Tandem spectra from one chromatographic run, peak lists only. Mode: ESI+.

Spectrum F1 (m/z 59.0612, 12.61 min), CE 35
59.061,100
59.035,1

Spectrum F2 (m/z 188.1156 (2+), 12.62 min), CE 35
183.149,100
133.597,96
84.045,93
165.113,80
100.592,71
102.055,56
228.171,54
88.022,42
156.108,41
169.097,40
130.050,39
117.103,38
246.182,32
188.115,28
203.587,25
203.597,25
100.076,20
101.094,20
304.882,18
127.087,18
165.614,16
75.654,16
211.144,16
98.984,15
146.060,15
75.649,14
142.110,14
118.852,13

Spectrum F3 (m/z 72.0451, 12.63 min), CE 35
72.045,100
54.035,15
55.055,7
55.019,3
57.058,2
57.082,2
52.957,2
61.581,2
56.954,2
61.488,2
61.607,2
59.277,2
61.626,1
61.592,1
61.653,1
56.999,1

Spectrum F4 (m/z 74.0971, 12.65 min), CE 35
74.097,100
56.050,5
66.787,2
61.691,2
54.958,1
70.857,1
59.346,1
66.755,1
59.310,1
59.327,1
61.643,1
57.046,1
54.973,1
61.659,1

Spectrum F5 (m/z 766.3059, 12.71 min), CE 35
739.898,100
470.187,87
523.281,76
622.346,72
723.768,70
591.541,66
748.202,66
672.872,63
546.864,59

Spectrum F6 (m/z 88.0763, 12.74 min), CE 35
88.076,100
72.045,6
70.066,5
51.919,1
52.988,1

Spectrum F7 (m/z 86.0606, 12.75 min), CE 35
86.061,100
69.034,36
75.875,6
66.894,5
75.901,5

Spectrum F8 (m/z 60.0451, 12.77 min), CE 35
59.061,100
60.045,11
60.056,5
60.065,4
60.058,1
60.082,1
59.035,1
59.087,1

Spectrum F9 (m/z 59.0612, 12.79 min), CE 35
59.061,100
58.066,1

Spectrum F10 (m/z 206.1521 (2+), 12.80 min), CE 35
206.152,100
241.155,9
84.081,9
184.157,5
58.066,2
183.149,2
149.023,2
128.107,2
284.197,2
138.092,2
161.628,1
143.155,1
240.171,1
70.066,1
184.659,1
183.624,1
240.207,1
60.082,1
197.147,1
225.043,1
180.102,1
242.158,1
183.651,1
87.045,1
152.107,1
150.027,1
63.834,1
61.356,1

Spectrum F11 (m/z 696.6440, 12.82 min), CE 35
572.817,100
614.654,93
485.163,79

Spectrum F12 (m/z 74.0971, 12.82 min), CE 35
74.097,100
56.050,3
61.749,2
61.725,2
61.759,2
57.153,1
57.034,1
61.674,1
57.141,1
61.731,1
51.178,1
55.036,1
53.115,1
61.419,1

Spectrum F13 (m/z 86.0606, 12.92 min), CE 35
86.061,100
69.034,36
66.900,5
55.060,5
57.063,5

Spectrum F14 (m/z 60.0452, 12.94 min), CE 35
59.061,100
60.045,12
60.056,5
60.065,4
60.082,2
60.058,1
59.035,1
59.087,1

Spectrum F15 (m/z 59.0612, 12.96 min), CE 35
59.061,100
59.035,1
59.087,1

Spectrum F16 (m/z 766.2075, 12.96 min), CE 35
435.149,100
746.298,92
746.606,90
495.639,77
406.384,70
420.391,68

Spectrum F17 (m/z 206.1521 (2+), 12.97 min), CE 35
206.152,100
84.081,8
241.155,8
184.157,5
58.066,2
183.150,2
149.024,2
128.107,2
143.155,1
184.659,1
138.091,1
60.082,1
70.066,1
284.197,1
203.590,1
161.628,1
240.171,1
242.158,1
197.147,1
304.861,1
183.623,1
87.045,1
304.881,1
354.240,1
130.087,1
181.134,1
352.224,1
146.060,1

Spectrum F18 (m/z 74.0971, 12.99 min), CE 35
74.097,100
56.050,3
57.071,2
63.710,2
69.108,2
58.905,2
58.066,2
72.105,2
57.034,1
58.713,1
51.770,1
55.303,1
57.027,1

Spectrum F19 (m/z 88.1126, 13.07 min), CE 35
70.066,100
72.045,35
88.113,15
72.082,14
50.970,13

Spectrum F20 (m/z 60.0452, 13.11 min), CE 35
59.061,100
60.045,12
60.056,5
60.065,4
60.082,2

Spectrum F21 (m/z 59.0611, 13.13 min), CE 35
59.061,100
59.087,1

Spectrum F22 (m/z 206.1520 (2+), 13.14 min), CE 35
206.152,100
241.155,8
84.081,8
184.157,5
149.024,4
304.873,3
58.066,3
203.591,3
225.043,2
128.107,1
150.027,1
161.628,1
197.147,1
138.092,1
70.066,1
116.053,1
60.082,1
242.159,1
94.080,1
183.150,1
130.087,1
240.208,1
87.045,1
153.612,1
150.102,1
75.544,1
329.306,1
151.599,1

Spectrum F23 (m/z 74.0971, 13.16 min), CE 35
74.097,100
56.050,5
57.071,4
57.046,2
57.057,2
61.624,1
59.272,1
56.991,1
51.179,1
58.243,1
52.996,1
62.655,1

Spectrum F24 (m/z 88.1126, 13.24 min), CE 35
70.066,100
72.045,36
88.113,22
54.927,14

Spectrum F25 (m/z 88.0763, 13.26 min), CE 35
88.076,100
70.066,4
72.045,2
65.892,1

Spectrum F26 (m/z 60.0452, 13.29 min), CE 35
59.061,100
60.045,11
60.056,5
60.065,4
60.082,2
60.058,1
59.087,1
59.036,1
59.035,1

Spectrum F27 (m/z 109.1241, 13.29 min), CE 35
109.124,100
63.092,13
86.052,2

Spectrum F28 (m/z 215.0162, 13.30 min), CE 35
215.016,100
90.092,12
125.007,11
170.065,10
72.081,10
204.019,9
70.066,8
115.087,5
55.908,4
64.024,4
173.871,4
197.129,4
130.966,4
197.006,4
51.079,3
107.019,3
78.012,3

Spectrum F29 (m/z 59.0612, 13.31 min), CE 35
59.061,100
58.066,1
59.036,1
59.088,1

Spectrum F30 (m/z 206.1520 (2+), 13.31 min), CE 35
206.152,100
84.081,13
241.155,11
149.024,10
87.045,6
130.086,5
184.157,5
150.027,4
116.053,4
225.043,4
58.066,3
62.504,3
52.360,3
61.435,3
329.541,3
198.569,3
130.776,3
365.370,3
202.771,3
56.887,3
51.046,3
190.312,3
61.453,3
52.861,3
130.091,3
112.745,3
76.134,3
61.564,3

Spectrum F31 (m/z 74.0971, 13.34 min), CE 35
74.097,100
57.071,5
56.050,3
66.628,2
61.537,2
61.674,2
61.485,1
69.320,1
72.390,1
66.640,1
69.450,1
59.326,1
66.663,1
72.353,1
51.679,1
61.163,1
63.970,1
72.592,1

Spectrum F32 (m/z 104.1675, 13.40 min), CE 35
60.082,100
58.066,9
87.045,4

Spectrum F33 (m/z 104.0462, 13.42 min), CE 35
60.082,100
58.066,8
59.074,3
104.049,3

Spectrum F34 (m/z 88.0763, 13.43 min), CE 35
88.076,100
70.066,5
72.045,1

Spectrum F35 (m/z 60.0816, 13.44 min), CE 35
60.082,100
58.066,30

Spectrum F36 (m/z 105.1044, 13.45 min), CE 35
60.082,100
58.066,9
61.085,6

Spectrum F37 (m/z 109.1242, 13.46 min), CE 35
109.124,100
63.092,16
61.076,1

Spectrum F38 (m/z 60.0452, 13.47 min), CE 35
60.045,100
58.066,57

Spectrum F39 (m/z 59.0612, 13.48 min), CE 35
59.061,100
58.066,15

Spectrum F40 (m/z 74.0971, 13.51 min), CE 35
74.097,100
56.050,2
57.071,2
53.038,1
52.955,1
57.059,1
53.015,1

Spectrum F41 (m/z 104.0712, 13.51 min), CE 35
60.082,100
58.066,7

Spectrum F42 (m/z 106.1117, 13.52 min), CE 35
61.085,100
60.082,97
106.111,75
106.115,13
58.066,9
59.069,7

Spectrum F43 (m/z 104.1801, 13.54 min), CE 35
60.082,100
58.066,9

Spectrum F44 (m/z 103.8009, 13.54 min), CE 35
60.082,100
58.066,6
59.074,3

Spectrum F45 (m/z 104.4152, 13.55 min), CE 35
60.082,100
58.066,7

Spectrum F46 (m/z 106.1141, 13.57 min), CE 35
61.085,100
60.082,77
106.111,64
106.115,14
58.066,11
59.069,9

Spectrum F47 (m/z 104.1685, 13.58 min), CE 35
60.082,100
58.066,8

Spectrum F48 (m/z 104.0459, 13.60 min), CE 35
60.082,100
58.066,9

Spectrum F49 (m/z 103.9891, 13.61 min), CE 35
60.082,100
58.066,8

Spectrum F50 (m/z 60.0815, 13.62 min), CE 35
60.082,100
58.066,31

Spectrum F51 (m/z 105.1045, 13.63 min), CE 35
60.082,100
58.066,7
61.085,6
51.044,3
57.062,3
50.968,3
56.994,3
57.076,3
57.057,3
56.990,3
83.892,3

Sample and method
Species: Bacteroides fragilis
Mass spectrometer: Thermo Q-Exactive HF
Study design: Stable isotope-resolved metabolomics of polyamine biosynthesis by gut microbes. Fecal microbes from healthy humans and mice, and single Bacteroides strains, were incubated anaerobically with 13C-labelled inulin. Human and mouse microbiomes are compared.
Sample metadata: method: HILIC-HRMS; treatment: 13C-labelled inulin tracer; strain: ATCC 25285; material: microbial cells; time: 24 h
Study: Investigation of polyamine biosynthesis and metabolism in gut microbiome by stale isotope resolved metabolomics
